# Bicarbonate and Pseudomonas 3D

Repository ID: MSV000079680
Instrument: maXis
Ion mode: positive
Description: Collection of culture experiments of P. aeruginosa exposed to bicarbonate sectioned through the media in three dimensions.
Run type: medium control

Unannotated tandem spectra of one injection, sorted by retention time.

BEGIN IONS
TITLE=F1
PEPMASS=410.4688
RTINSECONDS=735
86.0969 18
95.0852 16
101.0705 18
105.0691 15
106.0658 16
110.0601 13
115.9533 19
130.1552 12
137.1292 16
138.1250 14
142.0731 16
149.0178 11
149.1416 17
158.1516 11
158.1891 11
163.0005 17
163.1071 12
166.1269 9
186.2377 9
200.1078 12
204.0952 13
214.0802 13
214.2635 9
219.2151 14
242.2809 11
261.1438 13
263.2715 16
279.2899 11
280.2941 9
304.2757 9
352.1559 9
352.3350 13
363.2199 17
408.3272 11
408.3553 9
410.4730 100
END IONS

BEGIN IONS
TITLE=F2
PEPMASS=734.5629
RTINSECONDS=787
56.9041 6
106.0717 10
127.8946 6
130.0936 7
132.1011 8
164.0143 8
183.9582 6
184.0724 100
184.1022 8
185.0776 7
186.0743 6
237.1100 6
292.1917 5
297.2560 4
334.2843 6
368.2752 5
387.3459 9
392.1530 6
407.3467 5
440.3546 5
461.3306 6
477.3373 5
515.4318 5
552.5186 7
569.3066 4
589.5198 10
591.5350 7
597.4905 5
612.3562 5
640.4343 4
685.5206 6
703.0302 5
719.4750 5
731.6370 5
732.3073 5
734.5664 21
END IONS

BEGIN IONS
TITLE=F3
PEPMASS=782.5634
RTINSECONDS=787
86.0948 16
125.0073 16
129.9078 13
146.9817 21
166.9782 12
184.0715 100
185.0726 13
193.0479 14
208.2219 15
239.0546 14
261.1078 14
265.2549 11
272.1829 11
279.0836 19
292.1509 11
297.0949 26
311.2902 14
353.1534 22
411.2597 16
442.2171 11
465.2794 13
479.3415 11
575.5095 37
577.5164 19
577.6181 12
578.5405 12
597.4804 22
598.4944 13
599.4972 35
641.5012 11
643.7688 11
721.4801 15
723.4904 25
724.4929 15
780.5393 36
782.5598 57
END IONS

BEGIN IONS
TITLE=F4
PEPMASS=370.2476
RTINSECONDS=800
100.0747 5
107.0588 11
108.0426 12
114.0521 7
124.0867 100
125.0899 14
147.0132 7
147.1386 6
148.0860 12
149.0723 6
165.1115 7
174.0050 5
175.1475 5
188.1120 5
189.1110 5
190.1021 5
191.0802 5
193.1980 5
195.9542 7
199.9228 5
206.1400 5
217.1037 5
222.8775 5
228.1402 6
229.1081 6
230.1384 11
231.1275 6
243.1115 6
246.1402 6
253.1594 6
268.1520 6
268.2620 8
271.1682 5
275.9619 6
283.2646 5
324.3343 5
END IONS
